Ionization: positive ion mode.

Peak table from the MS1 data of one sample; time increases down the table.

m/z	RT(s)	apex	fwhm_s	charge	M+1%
158.000	379	1.2e1	6	-	-
415.176	380	1.2e1	5	-	-
161.131	380	3.9e1	4	-	-
141.954	380	3.2e1	3	-	-
482.314	380	2.5e1	4	-	-
143.957	381	1.6e1	4	-	-
519.237	381	9.6e0	4	-	-
643.366	382	2.6e1	5	-	-
715.299	382	2.1e1	4	-	-
457.108	382	3.2e1	4	-	-
669.193	382	2.0e1	4	-	-
587.078	383	1.0e1	4	-	-
546.051	383	1.0e1	4	-	-
100.009	383	9.1e0	6	-	-
112.017	385	2.8e1	4	-	-
143.964	385	1.2e1	5	-	-
111.517	386	1.1e1	7	-	-
169.977	386	2.1e1	9	-	-
112.958	386	1.9e1	4	-	-
110.019	387	2.3e1	10	-	-
100.507	387	1.8e1	8	-	-
158.003	388	1.6e1	11	-	-
115.966	388	2.0e1	9	-	-
184.979	388	1.2e1	5	-	-
171.988	389	1.5e1	6	-	-
241.880	389	1.7e1	3	-	-
149.952	390	1.2e1	5	-	-
143.959	392	1.5e1	5	-	-
111.983	392	2.9e1	11	-	-
145.930	392	2.1e1	8	-	-
114.972	393	2.0e1	11	-	-
159.962	393	1.8e1	8	-	-
100.510	393	1.5e1	4	-	-
156.964	393	1.4e1	7	-	-
117.962	393	1.2e1	4	-	-
186.956	394	6.2e1	23	-	-
112.013	394	3.2e1	4	-	-
115.963	394	2.4e1	13	-	-
158.007	394	1.8e1	5	-	-
258.886	394	1.4e1	4	-	-
139.986	396	2.0e1	6	-	-
112.959	396	2.1e1	10	-	-
769.339	398	1.3e1	4	-	-
157.999	398	1.6e1	4	-	-
111.983	399	2.5e1	5	-	-
169.974	399	2.1e1	6	-	-
171.993	399	1.5e1	14	-	-
301.258	399	1.2e1	6	-	-
241.881	400	1.8e1	9	-	-
156.967	401	1.5e1	5	-	-
111.522	401	1.2e1	8	-	-
145.927	402	1.6e1	6	-	-
141.959	403	5.5e1	33	-	-
186.957	405	5.9e1	3	-	-
111.982	405	2.8e1	4	-	-
110.017	405	2.4e1	18	-	-
154.990	405	1.5e1	4	-	-
241.883	406	1.8e1	4	-	-
169.977	406	1.6e1	6	-	-
111.986	407	2.7e1	9	-	-
158.003	407	1.7e1	4	-	-
154.979	408	2.0e1	6	-	-
258.884	409	1.9e1	3	-	-
115.963	410	2.4e1	7	-	-
145.922	410	1.8e1	3	-	-
171.993	411	1.7e1	4	-	-
117.958	412	1.3e1	6	-	-
169.975	414	1.9e1	3	1	21
186.959	416	5.9e1	11	-	-
171.988	416	2.0e1	3	-	-
112.957	417	1.6e1	4	-	-
186.956	418	6.2e1	29	-	-
159.967	421	1.4e1	5	-	-
112.015	422	4.0e1	42	-	-
114.969	422	1.3e1	3	-	-
141.957	422	4.5e1	12	-	-
557.150	422	1.3e1	6	-	-
186.960	424	5.9e1	5	-	-
149.957	424	1.0e1	4	-	-
430.001	425	1.0e1	6	-	-
301.253	426	3.2e1	4	-	-
697.335	426	1.7e1	4	-	-
333.095	426	1.5e1	5	-	-
111.519	426	1.2e1	14	-	-
139.995	427	1.8e1	5	-	-
549.132	428	1.7e1	2	-	-
184.986	429	1.2e1	8	-	-
171.994	429	1.8e1	4	-	-
112.958	429	1.8e1	5	-	-
294.215	430	5.1e1	3	-	-
360.273	431	6.0e1	4	-	-
387.154	431	2.9e1	5	-	-
346.258	431	2.6e1	5	-	-
424.162	431	2.1e1	4	-	-
385.153	431	6.6e1	5	-	-
307.084	431	3.9e1	4	-	-
159.114	431	3.5e1	2	-	-
603.425	431	1.3e1	3	-	-
111.515	431	1.0e1	4	-	-
387.144	432	3.2e1	4	-	-
235.173	432	3.2e1	4	-	-
257.193	432	3.2e1	4	-	-
267.071	432	2.8e1	5	-	-
177.124	432	2.2e1	4	-	-
732.353	432	1.9e1	3	-	-
135.116	432	1.3e1	5	-	-
107.080	432	1.3e1	3	-	-
765.281	432	1.0e1	5	-	-
159.963	432	1.0e1	5	-	-
308.086	433	1.0e1	6	-	-
169.979	434	1.6e1	7	-	-
117.932	435	1.3e1	8	-	-
158.003	435	1.7e1	10	-	-
303.887	435	9.1e0	6	-	-
141.959	436	5.1e1	10	-	-
112.960	436	1.5e1	4	-	-
145.926	436	1.6e1	5	-	-
236.942	436	1.1e1	6	-	-
186.959	437	5.6e1	4	-	-
211.135	437	1.4e1	4	-	-
184.977	437	9.1e0	5	-	-
660.139	438	1.1e1	4	-	-
155.001	439	1.6e1	3	-	-
241.881	439	2.6e1	13	-	-
145.929	440	2.4e1	3	-	-
186.958	440	5.9e1	3	-	-
112.956	441	1.9e1	6	-	-
138.977	441	9.1e0	3	-	-
114.969	441	1.2e1	4	-	-
112.960	442	2.0e1	4	-	-
156.971	442	1.7e1	3	-	-
169.979	442	2.2e1	4	-	-
214.184	442	1.0e1	5	-	-
143.959	444	1.7e1	7	-	-
158.002	444	1.6e1	10	-	-
226.180	444	5.7e1	6	-	-
154.986	444	2.3e1	5	-	-
186.954	445	6.7e1	4	-	-
141.964	445	4.5e1	2	-	-
182.983	446	1.0e1	6	-	-
115.964	446	2.3e1	17	-	-
401.179	446	1.7e1	4	-	-
114.974	447	1.7e1	4	-	-
141.958	448	4.2e1	7	-	-
100.507	450	2.3e1	37	-	-
115.966	450	1.7e1	7	-	-
112.958	451	1.8e1	4	-	-
111.519	451	1.1e1	13	-	-
303.884	452	1.1e1	3	-	-
186.958	452	6.2e1	2	-	-
156.971	452	1.4e1	5	-	-
241.884	453	1.9e1	3	-	-
165.126	453	3.6e1	6	-	-
145.927	453	1.4e1	4	-	-
113.012	453	1.3e1	5	-	-
612.298	454	3.9e1	3	-	-
182.958	454	1.6e1	9	-	-
154.984	454	1.9e1	7	-	-
367.147	454	1.7e1	4	-	-
111.986	455	2.5e1	3	-	-
386.171	455	1.8e1	4	-	-
376.306	456	1.3e1	4	-	-
613.300	457	1.1e1	4	-	-
386.165	457	3.6e1	4	-	-
389.163	458	6.1e1	3	-	-
159.116	458	4.8e1	3	-	-
135.118	458	4.0e1	4	-	-
369.202	458	3.0e1	3	1	27
167.145	458	2.6e1	3	-	-
736.381	458	2.1e1	3	-	-
143.960	458	1.3e1	4	-	-
111.075	458	9.1e0	4	-	-
278.222	458	5.2e1	4	-	-
348.272	458	3.8e1	5	-	-
426.171	458	3.0e1	6	-	-
313.237	458	1.6e1	3	-	-
770.340	458	1.4e1	4	-	-
467.273	458	1.3e1	5	-	-
599.321	459	4.8e1	3	-	-
596.308	459	2.1e1	4	-	-
603.318	459	1.6e1	3	-	-
107.083	459	9.3e0	2	-	-
601.322	459	2.7e1	4	-	-
323.083	459	1.5e1	3	-	-
114.971	459	1.2e1	5	-	-
130.964	460	5.6e1	11	-	-
158.002	460	1.5e1	9	-	-
182.980	460	2.5e1	4	-	-
112.957	461	1.7e1	11	-	-
184.976	461	1.4e1	5	-	-
417.239	461	1.0e1	4	-	-
143.956	462	1.9e1	13	-	-
297.102	462	1.3e1	5	-	-
139.989	462	2.0e1	6	-	-
241.887	462	1.2e1	6	-	-
169.978	463	1.6e1	4	-	-
273.083	463	4.9e1	6	-	-
137.132	463	3.5e1	4	-	-
310.094	463	2.6e1	4	-	-
752.319	463	2.1e1	3	-	-
